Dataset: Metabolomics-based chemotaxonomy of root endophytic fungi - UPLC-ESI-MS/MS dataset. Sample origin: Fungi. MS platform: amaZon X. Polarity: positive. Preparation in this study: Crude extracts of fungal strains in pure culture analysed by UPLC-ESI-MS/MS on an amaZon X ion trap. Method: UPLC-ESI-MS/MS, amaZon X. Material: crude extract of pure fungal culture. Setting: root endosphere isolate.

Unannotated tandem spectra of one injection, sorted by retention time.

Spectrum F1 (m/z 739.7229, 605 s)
**15-100%** 703.383	721.379	722.344	723.357
**0-15%** 439.284	466.310	526.197	635.369	636.315	704.395	705.355	719.373	720.405	737.463

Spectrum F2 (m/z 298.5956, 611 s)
**15-100%** 163.085	233.273	254.236	261.248	268.313	269.320	279.156	279.341	280.022	280.235	281.199
**0-15%** 172.081	196.095	239.146

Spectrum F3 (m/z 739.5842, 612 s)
**15-100%** 635.330	703.380	719.355	720.369	721.354	722.347	723.329	737.453
**0-15%** 439.309	554.239	691.365	701.282	702.151	704.364

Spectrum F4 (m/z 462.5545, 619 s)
**15-100%** 374.162	426.259	444.277	445.262
**0-15%** 253.222	320.270	322.248	332.187	336.188	337.081	338.142	375.206	427.282	446.239

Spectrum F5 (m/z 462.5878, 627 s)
**15-100%** 298.120	374.173	426.259	443.256	444.251	445.303
**0-15%** 337.104	348.158	375.231	377.172	425.285	427.262	428.309	446.334

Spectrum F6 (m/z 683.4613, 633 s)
**15-100%** 557.211	579.319	597.293	645.294	647.336	663.316	664.402	665.331	666.559
**0-15%** 561.328	580.344	621.277	622.267	624.287

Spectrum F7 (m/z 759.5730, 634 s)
**15-100%** 575.464	697.262	698.271	699.260	700.237	739.361	740.368	741.374
**0-15%** 380.167	680.302	681.261	721.399	738.496	742.357

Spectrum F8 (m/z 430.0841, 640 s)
**15-100%** 311.302	312.312	325.333
**0-15%** 324.330	326.276	411.307

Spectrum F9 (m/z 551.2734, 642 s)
**15-100%** 247.131	407.237	425.231	474.345	489.277	490.172	493.227	505.279	531.310	532.295	533.320	534.330	535.155	549.386

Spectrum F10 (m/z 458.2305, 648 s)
**15-100%** 364.176	440.224	441.197
**0-15%** 254.138	267.138	285.175	294.184	358.171	365.214	412.233	422.213	430.288	438.255	439.203

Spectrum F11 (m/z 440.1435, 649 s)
**15-100%** 172.090	225.156	422.196	423.242
**0-15%** 223.148	227.115	239.219	249.171	252.095	267.160	318.134	330.184	412.229	421.259

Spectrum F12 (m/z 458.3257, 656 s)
**15-100%** 364.146	377.164	422.250	439.243	440.203	441.231
**0-15%** 240.111	285.158	365.152	375.224	412.282	413.237	423.325	449.862

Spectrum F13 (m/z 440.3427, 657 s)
**15-100%** 172.091	227.210	421.355	422.210	423.222
**0-15%** 154.084	196.078	208.057	225.208	226.082	251.170	269.196	404.182	405.252

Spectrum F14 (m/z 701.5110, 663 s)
**15-100%** 301.097	401.323	561.330	579.367	629.328	647.354	653.336	665.370	666.379	683.353	684.332
**0-15%** 383.361	648.344	654.319

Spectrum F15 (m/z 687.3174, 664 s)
**15-100%** 547.299	565.287	615.275	633.334	639.349	649.376	651.367	667.508	668.304	669.364	670.283
**0-15%** 616.263	634.432	652.314

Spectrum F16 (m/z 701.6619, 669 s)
**15-100%** 301.131	383.330	401.296	561.316	579.324	629.353	647.355	648.330	653.354	665.371	666.309	683.351	684.355
**0-15%** 580.263

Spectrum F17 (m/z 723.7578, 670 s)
**15-100%** 619.347	687.390	705.397	706.344
**0-15%** 287.075	304.064	305.068	322.065	323.085	423.338	620.376	688.344	689.385	707.340

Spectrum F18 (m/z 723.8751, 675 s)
**15-100%** 619.329	705.383	706.357
**0-15%** 287.080	304.092	305.060	322.069	323.113	423.324	620.351	687.327	688.344	689.263	707.393

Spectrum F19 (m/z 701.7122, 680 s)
**15-100%** 401.359	561.343	579.338	629.354	647.347	648.314	653.368	665.396	666.354	683.345	684.329
**0-15%** 301.085	383.321	580.291

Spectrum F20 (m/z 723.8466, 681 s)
**15-100%** 619.339	687.375	705.396	706.379
**0-15%** 304.076	305.092	323.097	423.383	620.393	688.332	689.390	703.429	704.414	707.399

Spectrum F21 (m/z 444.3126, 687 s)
**15-100%** 229.200	426.280	427.235
**0-15%** 200.040	215.147	216.126	227.189	253.154	271.206	282.182	346.190	356.243	370.202	374.199

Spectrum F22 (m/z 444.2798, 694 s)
**15-100%** 186.195	187.131	200.127	227.150	229.146	300.290	423.270	424.288	425.303	426.235	427.263
**0-15%** 370.215	397.331	415.297

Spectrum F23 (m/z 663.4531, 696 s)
**15-100%** 336.193	489.375	523.431	543.361	544.346	549.278	551.268	607.307	643.282	644.346	645.343	646.299	647.396	661.365

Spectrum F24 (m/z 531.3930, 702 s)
**15-100%** 419.220	420.197	431.287	454.148	455.291	471.313	472.233	487.269	495.262	512.264	513.328	514.274	515.217	531.396

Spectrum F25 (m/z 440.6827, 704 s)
**15-100%** 227.178	404.157	422.215	423.213	424.224
**0-15%** 154.026	172.083	214.019	225.172	226.093	234.035	251.196	269.218	405.169

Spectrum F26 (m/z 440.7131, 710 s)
**15-100%** 227.175	252.172	404.215	422.219	423.233	424.256
**0-15%** 172.056	225.184	251.144	254.103	269.218	356.268	405.207	421.357

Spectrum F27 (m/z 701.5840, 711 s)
**15-100%** 301.095	401.347	561.322	579.331	629.321	647.360	653.364	663.350	665.333	666.359	681.348	682.560	683.361	684.372

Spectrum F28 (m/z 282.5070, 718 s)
**15-100%** 247.257	248.282	265.197
**0-15%** 121.106	128.144	135.116	149.125	163.146	165.202	177.167	184.218	191.191	195.086	266.187

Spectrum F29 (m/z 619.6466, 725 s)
**15-100%** 601.230	602.223
**0-15%** 337.101	406.840	435.174	485.189	486.160	539.903	549.216	564.231	575.151	600.363	603.228	605.179

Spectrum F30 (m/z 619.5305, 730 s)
**15-100%** 600.284	601.243	602.269	603.287
**0-15%** 334.126	335.099	337.080	391.215	485.204	557.365	560.079	575.321	610.830	617.315

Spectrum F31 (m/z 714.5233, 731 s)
**15-100%** 640.373	641.374	696.365	697.342
**0-15%** 334.136	335.144	549.309	549.800	600.274	654.337	666.389	677.286	694.393	695.575

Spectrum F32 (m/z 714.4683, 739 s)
**15-100%** 311.154	385.275	436.223	549.296	565.368	603.230	666.371	669.390	694.452	695.383	696.369	697.331	711.452	712.433

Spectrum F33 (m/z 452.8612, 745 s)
**15-100%** 312.375	313.388
**0-15%** 173.192	184.169	265.240	290.929	310.348	311.361	323.679	404.319	408.399	433.244	435.328	436.391

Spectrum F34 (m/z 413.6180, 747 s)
**15-100%** 377.321	394.294	395.305	396.419
**0-15%** 250.994	272.990	328.271	342.210	343.146	357.224	378.366	384.033	385.474	394.006

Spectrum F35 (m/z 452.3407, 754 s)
**15-100%** 312.365
**0-15%** 170.201	172.177	329.230	381.271	405.332	406.290	408.379	432.285	433.146	434.231	435.253	436.331	450.359

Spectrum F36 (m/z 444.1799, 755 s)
**15-100%** 188.174	315.128	397.406	407.234	424.376	425.298	426.309	427.233
**0-15%** 201.131	217.128	257.266	361.229	365.213	442.366

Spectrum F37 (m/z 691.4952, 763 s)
**15-100%** 462.290	463.259	549.546	550.446	551.500	576.339	577.248	626.393	643.331	671.416	672.357	685.308	686.439	689.389

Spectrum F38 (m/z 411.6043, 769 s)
**15-100%** 191.065	393.302	394.320
**0-15%** 173.112	175.117	176.077	201.134	213.158	215.091	231.143	267.135	269.137	323.249	395.283

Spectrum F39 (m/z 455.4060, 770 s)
**15-100%** 217.209	313.333	330.244	366.272	413.168	414.098	414.973	432.066	434.116	436.161	437.311	438.390	439.225	453.374

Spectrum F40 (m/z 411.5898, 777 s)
**15-100%** 393.282	394.300
**0-15%** 162.140	173.105	191.079	214.086	215.190	268.019	283.096	286.195	295.278	340.310	368.398	395.316

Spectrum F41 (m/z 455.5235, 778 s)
**15-100%** 261.054	313.352	391.263	395.356	412.172	415.254	420.205	423.310	436.162	436.500	437.267	438.360	439.338	453.401

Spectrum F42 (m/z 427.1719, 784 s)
**15-100%** 161.014	189.189	285.199	301.222	341.182	365.228	367.305	371.198	382.259	384.245	407.255	408.299	409.327	410.271

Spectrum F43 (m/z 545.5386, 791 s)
**15-100%** 335.177	349.163	375.349	393.150	485.291	487.212	499.277	500.346	513.261	514.277	515.285	526.308	527.347	543.416

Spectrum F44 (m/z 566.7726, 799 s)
**15-100%** 341.323	387.224	387.737	388.244	388.762
**0-15%** 342.281	385.733	386.314	386.766	389.203	415.154	507.225	509.210	551.434

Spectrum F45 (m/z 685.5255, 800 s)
**15-100%** 506.351	666.683	667.374	668.342
**0-15%** 367.334	506.868	507.360	563.363	564.348	581.305	631.410	649.356	650.378	665.439

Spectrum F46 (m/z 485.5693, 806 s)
**15-100%** 205.138	228.252	271.183	279.053	329.219	357.230	417.336	426.203	427.276	428.149	466.345	467.231	468.249	483.357

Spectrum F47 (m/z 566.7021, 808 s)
**15-100%** 281.272	282.290	283.216	284.308	312.264	341.388	387.232	388.166	521.208	547.347	548.351	549.419	551.385	564.511

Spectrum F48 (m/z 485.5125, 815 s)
**15-100%** 210.158	228.142	354.232	366.315	368.328	441.257	466.394	467.327	468.413
**0-15%** 271.157	329.218	370.362	443.320	448.442

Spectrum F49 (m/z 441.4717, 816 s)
**15-100%** 142.101	170.040	227.143	251.209	422.130	423.245	424.199
**0-15%** 188.021	243.182	252.029	361.280	383.290	404.186	410.385

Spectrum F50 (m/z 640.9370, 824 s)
**15-100%** 283.296	327.222	343.263	344.199	359.194	621.345	622.319	623.422	624.324	639.410
**0-15%** 284.304	328.216	337.176	345.152

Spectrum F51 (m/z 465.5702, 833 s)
**15-100%** 166.965	210.096	239.071	283.090	339.237	351.159	353.278	354.281	402.273	407.227	419.288	421.400	446.316	448.201

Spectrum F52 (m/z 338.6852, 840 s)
**15-100%** 303.285	304.307	321.320	322.266
**0-15%** 121.136	123.156	135.123	139.100	149.120	163.131	177.141	226.217	240.247	254.254

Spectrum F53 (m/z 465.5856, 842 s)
**15-100%** 158.140	421.291
**0-15%** 159.080	226.229	239.184	263.150	354.232	385.239	418.973	424.333	433.151	446.275	447.262	448.240

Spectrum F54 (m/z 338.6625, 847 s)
**15-100%** 121.115	303.327	304.282	321.302
**0-15%** 135.079	149.079	163.108	165.137	199.230	201.155	221.232	226.181	282.324	322.281

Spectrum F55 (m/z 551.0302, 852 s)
**15-100%** 298.356	339.188	548.444
**0-15%** 285.194	463.427	479.243	485.345	486.332	503.285	505.378	532.403	534.484	535.396	549.364

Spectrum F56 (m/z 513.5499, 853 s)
**15-100%** 241.163	283.191	340.122	370.323	410.393	414.099	424.269	425.334	469.335	472.255	494.443	495.268	496.312	497.358

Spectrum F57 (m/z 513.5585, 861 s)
**15-100%** 205.152	256.244	283.215	327.119	407.263	413.183	449.267	454.262	467.274	468.287	471.153	479.261	494.332	495.172

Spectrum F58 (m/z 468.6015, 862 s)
**15-100%** 265.255	436.363	437.414	450.419
**0-15%** 154.145	180.185	196.103	263.252	348.368	406.250	408.321	409.314	418.363	451.297

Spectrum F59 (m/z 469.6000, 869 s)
**15-100%** 187.178	270.168	280.241	283.128	312.334	328.678	339.085	340.991	359.152	363.240	397.241	409.272	420.741	450.763

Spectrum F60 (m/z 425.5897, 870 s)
**15-100%** 170.116	239.142	283.281	284.285	300.202	309.086	310.310	351.359	367.222	378.274	406.422	407.139	407.316	408.278

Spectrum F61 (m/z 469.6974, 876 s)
**15-100%** 269.246	270.148	283.125	339.225	366.296	412.182	427.247	433.259	436.294	450.434	450.999	451.341	452.140	452.411

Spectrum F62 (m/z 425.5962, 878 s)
**15-100%** 219.240	227.151	284.347	301.022	310.283	313.386	341.335	367.366	379.898	406.265	407.231	408.273	409.340	411.741

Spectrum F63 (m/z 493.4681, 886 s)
**15-100%** 379.257	381.327	382.256	433.348	447.417	449.263
**0-15%** 298.308	349.284	380.226	394.328	435.341	448.275	475.447	491.335

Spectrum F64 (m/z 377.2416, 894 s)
**15-100%** 223.124	249.120	251.163	252.136	253.201	283.222	293.194	294.197	307.228
**0-15%** 157.140	213.121	277.194	279.167	297.195

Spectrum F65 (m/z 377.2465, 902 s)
**15-100%** 251.198	253.164	283.227	293.196	294.197	307.222
**0-15%** 183.135	211.133	213.178	227.195	237.148	252.223	269.238	297.246

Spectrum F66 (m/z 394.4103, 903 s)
**15-100%** 134.146	267.137	268.143	269.118	322.220	323.218
**0-15%** 135.080	199.124	283.302	309.229	335.264	375.361	376.364	377.370

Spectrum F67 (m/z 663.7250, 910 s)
**15-100%** 551.299	552.301	607.326	608.306
**0-15%** 495.254	496.295	497.310	553.285	609.319

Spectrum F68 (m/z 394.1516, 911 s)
**15-100%** 267.132	268.137	269.183
**0-15%** 183.097	199.153	211.168	251.140	270.211	283.132	309.174	311.206	335.274	375.305	377.268

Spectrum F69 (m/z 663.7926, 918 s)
**15-100%** 495.250	551.282	552.253	607.312	608.287
**0-15%** 496.312	497.299	552.781	553.281	609.305

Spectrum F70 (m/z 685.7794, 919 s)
**15-100%** 337.287	373.195	377.193	429.035	467.275	515.382	572.584	615.378	616.341	649.334	665.392	680.722	683.022	683.397

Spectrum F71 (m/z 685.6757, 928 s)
**15-100%** 303.147	413.334	429.019	429.323	521.834	551.566	555.867	598.135	616.410	627.380	640.255	649.433	655.898	666.961

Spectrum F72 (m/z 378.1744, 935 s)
**15-100%** 157.089	159.184	171.116	183.098	199.140	251.155	252.153	253.187	283.241	293.197	294.178	295.226	307.289	309.233

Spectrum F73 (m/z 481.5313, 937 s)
**15-100%** 355.203	356.165
**0-15%** 325.182	326.200	341.198	357.149	453.211	453.382	463.322

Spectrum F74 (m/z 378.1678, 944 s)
**15-100%** 157.126	159.112	171.089	183.120	185.169	195.156	197.089	213.156	251.150	253.188	269.211	293.207	295.172	309.266

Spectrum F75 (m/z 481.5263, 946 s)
**15-100%** 355.214	356.152
**0-15%** 239.057	240.271	283.134	325.259	341.133	435.298	437.329	453.190	462.329	463.394	464.310	465.168

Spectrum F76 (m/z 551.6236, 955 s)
**15-100%** 173.095	253.088	313.099	316.143	326.294	425.267	464.348	465.290	489.391	507.226	508.438	509.253	533.449	534.317

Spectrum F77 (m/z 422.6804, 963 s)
**15-100%** 134.092	336.257	337.233
**0-15%** 148.149	194.096	195.101	260.240	274.260	296.257	322.196	338.278	350.266	351.211	377.239

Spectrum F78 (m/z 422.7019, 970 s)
**15-100%** 134.111	296.223	336.279	337.283
**0-15%** 135.127	148.144	162.096	195.078	239.103	322.295	323.279	338.264	350.244	351.248

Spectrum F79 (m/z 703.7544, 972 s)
**15-100%** 263.085	419.142	420.196	569.335	570.330
**0-15%** 435.361	569.943	571.345	683.375	685.316	697.441	698.458	699.459	701.491

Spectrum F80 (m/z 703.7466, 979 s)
**15-100%** 263.107	503.204	535.397	538.303	569.404	584.678	635.397	642.053	645.304	685.315	690.678	701.741	702.040	702.205

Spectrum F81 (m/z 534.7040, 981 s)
**15-100%** 262.267	504.408	516.458	517.428
**0-15%** 233.259	245.220	263.255	264.174	272.242	413.316	421.328	473.221	505.379	518.424

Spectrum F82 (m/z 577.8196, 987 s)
**15-100%** 244.115	269.109	297.209	452.234	453.209	454.147	471.997	472.213	530.117	537.366	541.397	559.348	560.367	565.619

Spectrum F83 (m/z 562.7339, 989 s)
**15-100%** 312.286	336.268	337.279
**0-15%** 226.281	238.252	240.242	262.273	264.259	282.316	296.250	306.297	313.290	320.258	544.565

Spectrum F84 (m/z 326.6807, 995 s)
**15-100%** 186.210
**0-15%** 184.232	207.178	241.199	263.210	284.303

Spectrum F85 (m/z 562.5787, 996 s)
**15-100%** 312.271	336.285	337.293
**0-15%** 240.182	262.220	294.236	296.312	297.357	302.324	306.291	313.277	320.245	436.287	545.448

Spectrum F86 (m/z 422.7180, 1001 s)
**15-100%** 336.274	337.259
**0-15%** 120.111	134.146	148.119	162.149	195.143	322.243	338.225	350.276	351.214	352.210	364.225	377.221

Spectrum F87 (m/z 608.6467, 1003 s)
**15-100%** 250.928	327.245	355.052	371.366	411.249	519.284	529.521	547.288	551.270	572.338	588.713	589.280	590.335	592.128

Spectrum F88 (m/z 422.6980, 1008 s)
**15-100%** 336.255	337.288
**0-15%** 134.108	148.117	162.088	195.131	296.175	322.256	338.215	350.252	351.277	364.280	377.271	378.370

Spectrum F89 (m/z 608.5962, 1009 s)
**15-100%** 327.225	328.179	354.995
**0-15%** 328.310	339.197	352.366	371.679	423.209	551.296	589.316	590.406	592.417	599.836	600.774

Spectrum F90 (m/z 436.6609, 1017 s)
**15-100%** 134.088	148.163	336.277	337.279	350.272	351.253
**0-15%** 195.131	310.211	322.164	351.385	352.183	364.340	365.285	391.208

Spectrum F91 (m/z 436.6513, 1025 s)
**15-100%** 134.124	336.266	337.298	350.254	351.230
**0-15%** 148.131	195.110	239.070	310.239	322.152	352.305	365.275	386.773	391.068
